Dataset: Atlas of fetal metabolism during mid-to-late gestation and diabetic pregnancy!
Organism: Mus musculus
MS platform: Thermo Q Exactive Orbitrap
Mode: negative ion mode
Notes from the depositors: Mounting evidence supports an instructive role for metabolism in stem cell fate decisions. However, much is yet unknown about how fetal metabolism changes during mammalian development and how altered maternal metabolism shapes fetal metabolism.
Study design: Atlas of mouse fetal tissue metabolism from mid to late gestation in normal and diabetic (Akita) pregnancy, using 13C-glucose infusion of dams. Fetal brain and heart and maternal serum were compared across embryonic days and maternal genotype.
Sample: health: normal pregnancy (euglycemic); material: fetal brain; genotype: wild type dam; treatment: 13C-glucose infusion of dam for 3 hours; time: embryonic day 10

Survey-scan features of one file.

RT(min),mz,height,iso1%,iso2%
6.25,193.0346,1.6e4,-,-
6.25,144.0653,1.6e4,-,-
6.25,351.1400,1.4e4,-,-
6.25,209.0658,1.4e4,-,-
6.25,100.0027,1.2e4,-,-
6.31,138.0386,1.7e5,-,-
6.31,141.0156,1.3e5,-,-
6.31,99.0437,1.2e5,-,-
6.31,183.0290,9.9e4,-,-
6.31,262.1291,8.4e4,-,-
6.31,327.1588,8.2e4,-,-
6.31,182.9332,6.7e4,-,-
6.31,203.1028,4.6e4,-,-
6.31,383.2026,4.2e4,-,-
6.31,155.9925,3.8e4,-,-
6.31,185.0276,3.4e4,-,-
6.31,94.9917,3.2e4,-,-
6.31,95.0039,3.1e4,-,-
6.31,205.0706,2.8e4,-,-
6.31,206.1022,2.5e4,-,-
6.31,160.0602,2.3e4,-,-
6.31,201.1235,2.3e4,-,-
6.31,544.3075,2.2e4,-,-
6.31,166.1106,2.2e4,-,-
6.31,436.1214,2.0e4,-,-
6.31,114.0183,2.0e4,-,-
6.31,132.0653,2.0e4,-,-
6.31,166.0332,1.8e4,-,-
6.31,171.9990,1.8e4,-,-
6.31,420.0253,1.7e4,-,-
6.31,144.1016,1.5e4,-,-
6.31,232.0931,1.4e4,-,-
6.31,86.0234,1.3e4,-,-
6.37,410.1771,1.5e5,18,-
6.37,401.1226,1.3e5,-,-
6.37,299.0727,1.2e5,-,-
6.37,327.0561,8.8e4,17,-
6.37,185.0056,8.0e4,-,-
6.37,338.0033,7.0e4,-,-
6.37,347.0576,6.6e4,-,-
6.37,159.0398,6.5e4,-,-
6.37,406.1821,5.7e4,-,-
6.37,474.2078,3.3e4,-,-
6.37,304.1008,3.0e4,-,-
6.37,418.0278,2.0e4,-,-
6.37,174.9912,2.0e4,-,-
6.37,365.1193,2.0e4,-,-
6.37,333.9944,1.9e4,-,-
6.37,340.0504,1.8e4,-,-
6.37,160.9482,1.7e4,-,-
6.37,256.0855,1.5e4,-,-
6.37,101.0116,1.4e4,-,-
6.37,253.0922,1.2e4,-,-
6.42,111.0186,1.6e5,-,-
6.42,245.1136,1.0e5,-,-
6.42,362.1021,8.8e4,-,-
6.42,96.9760,7.9e4,-,-
6.42,90.9699,7.3e4,-,-
6.42,182.9563,6.3e4,-,-
6.42,135.0461,6.3e4,-,-
6.42,428.1033,6.0e4,-,-
6.42,113.0230,4.6e4,-,-
6.42,383.1130,4.6e4,-,-
6.42,211.0385,4.4e4,-,-
6.42,195.0740,3.8e4,-,-
6.42,218.0662,3.2e4,-,-
6.42,224.9983,3.2e4,-,-
6.42,315.0925,3.1e4,-,-
6.42,158.0447,2.9e4,-,-
6.42,224.0556,2.6e4,-,-
6.42,184.8948,2.6e4,-,-
6.42,290.0607,2.5e4,-,-
6.42,175.0237,2.2e4,-,-
6.42,74.9924,1.9e4,-,-
6.42,134.9598,1.8e4,-,-
6.42,198.0375,1.7e4,-,-
6.42,243.0269,1.5e4,-,-
6.42,158.1256,1.4e4,-,-
6.48,102.0546,1.6e5,-,-
6.48,103.0023,1.4e5,-,-
6.48,190.0134,7.8e4,-,-
6.48,182.9549,7.5e4,-,-
6.48,400.1086,5.0e4,-,-
6.48,184.9855,3.0e4,-,-
6.48,156.9420,2.7e4,-,-
6.48,184.9526,2.4e4,-,-
6.48,155.0086,2.0e4,-,-
6.48,140.9642,2.0e4,-,-
6.48,138.9401,1.7e4,-,-
6.48,292.0684,1.6e4,-,-
6.48,127.0750,1.1e4,-,-
6.53,308.9945,1.4e5,-,-
6.53,135.0110,6.9e4,-,-
6.53,184.9337,3.3e4,-,-
6.53,482.1268,2.9e4,-,-
6.53,166.0302,2.2e4,-,-
6.58,270.9455,1.3e5,-,-
6.58,272.9435,1.3e5,-,-
6.58,142.9159,7.1e4,-,-
6.58,135.0125,5.0e4,-,-
6.58,336.9888,4.1e4,-,-
6.58,303.0576,4.1e4,-,-
6.64,197.0211,1.3e5,-,-
6.64,133.0129,1.2e5,-,-
6.64,196.0735,1.1e5,-,-
6.64,334.9907,8.5e4,-,-
6.64,332.8587,7.6e4,-,-
6.64,330.8606,7.5e4,-,-
6.64,258.9817,7.3e4,-,-
6.64,140.9180,6.8e4,-,-
6.64,303.0011,6.6e4,-,-
6.64,260.9797,6.4e4,-,-
6.64,255.8809,5.3e4,-,-
6.64,134.9857,4.9e4,-,-
6.64,279.0522,3.4e4,-,-
6.64,198.0706,3.3e4,-,-
6.64,74.9605,3.1e4,-,-
6.70,130.9559,2.9e5,-,-
6.70,211.0003,2.6e5,9,-
6.70,262.9953,2.0e5,-,-
6.70,149.0442,2.0e5,-,-
6.70,260.9974,1.9e5,-,-
6.70,201.0758,1.7e5,-,-
6.70,132.9530,1.1e5,-,-
6.70,136.8902,8.3e4,-,-
6.70,205.0367,8.3e4,-,-
6.70,378.0968,6.8e4,-,-
6.70,137.0327,6.3e4,-,-
6.70,268.9010,4.6e4,-,-
6.70,169.8328,3.0e4,-,-
6.70,126.0295,2.6e4,-,-
6.70,320.0767,2.4e4,-,-
6.75,136.8761,2.7e5,-,-
6.75,181.0707,2.2e5,14,-
6.75,304.0152,2.2e5,-,-
6.75,232.9238,2.1e5,-,-
6.75,225.0647,2.1e5,-,-
6.75,127.0248,1.6e5,-,-
6.75,152.8823,1.6e5,-,-
6.75,336.8977,1.5e5,21,-
6.75,220.0574,1.3e5,-,-
6.75,287.9110,1.3e5,-,-
6.75,411.0816,1.3e5,-,-
6.75,212.9274,1.2e5,-,-
6.75,284.0485,9.7e4,-,-
6.75,291.0651,9.4e4,-,-
6.75,316.9801,9.0e4,-,-
6.75,282.1188,8.9e4,-,-
6.75,363.9708,8.1e4,-,-
6.75,364.8882,7.9e4,-,-
6.75,140.8711,7.9e4,-,-
6.75,238.0066,6.9e4,-,-
6.75,269.0142,6.5e4,-,-
6.75,178.0709,6.5e4,-,-
6.75,361.9738,6.4e4,-,-
6.75,238.9601,6.0e4,-,-
6.75,222.0644,5.9e4,-,-
6.75,96.9551,5.6e4,-,-
6.75,187.0907,5.6e4,-,-
6.75,363.0221,5.6e4,-,-
6.75,420.1080,5.2e4,-,-
6.75,222.0547,5.1e4,-,-
6.75,283.0291,4.6e4,-,-
6.75,292.0040,4.6e4,-,-
6.75,290.0062,4.5e4,-,-
6.75,289.9080,4.5e4,-,-
6.75,346.0708,4.1e4,-,-
6.75,308.0090,3.8e4,-,-
6.75,212.0554,3.6e4,-,-
6.75,233.9235,3.4e4,-,-
6.75,161.0555,3.1e4,-,-
6.75,290.9053,3.0e4,-,-
6.80,311.9113,2.5e5,-,-
6.80,96.9942,2.2e5,-,-
6.80,258.9204,2.1e5,-,-
6.80,320.0914,2.1e5,-,-
6.80,96.9208,2.0e5,-,-
6.80,181.0277,1.7e5,-,-
6.80,306.0122,1.7e5,-,-
6.80,276.9311,1.6e5,-,-
6.80,205.0742,1.4e5,-,-
6.80,150.8852,1.4e5,-,-
6.80,418.1112,1.3e5,-,-
6.80,406.9014,1.1e5,-,-
6.80,110.8975,1.0e5,-,-
6.80,390.8849,8.9e4,-,-
6.80,315.9040,6.7e4,-,-
6.80,434.8918,6.4e4,-,-
6.80,247.0399,6.3e4,-,-
6.80,154.8794,5.3e4,-,-
6.80,334.9115,5.2e4,-,-
6.80,204.8244,4.8e4,-,-
6.80,380.9047,4.2e4,-,-
6.80,392.8817,4.0e4,-,-
6.80,202.8272,3.9e4,-,-
6.80,316.9012,3.7e4,-,-
6.80,277.9306,3.1e4,-,-
6.80,238.9867,2.9e4,-,-
6.80,110.9246,2.6e4,-,-
6.80,211.0826,2.5e4,-,-
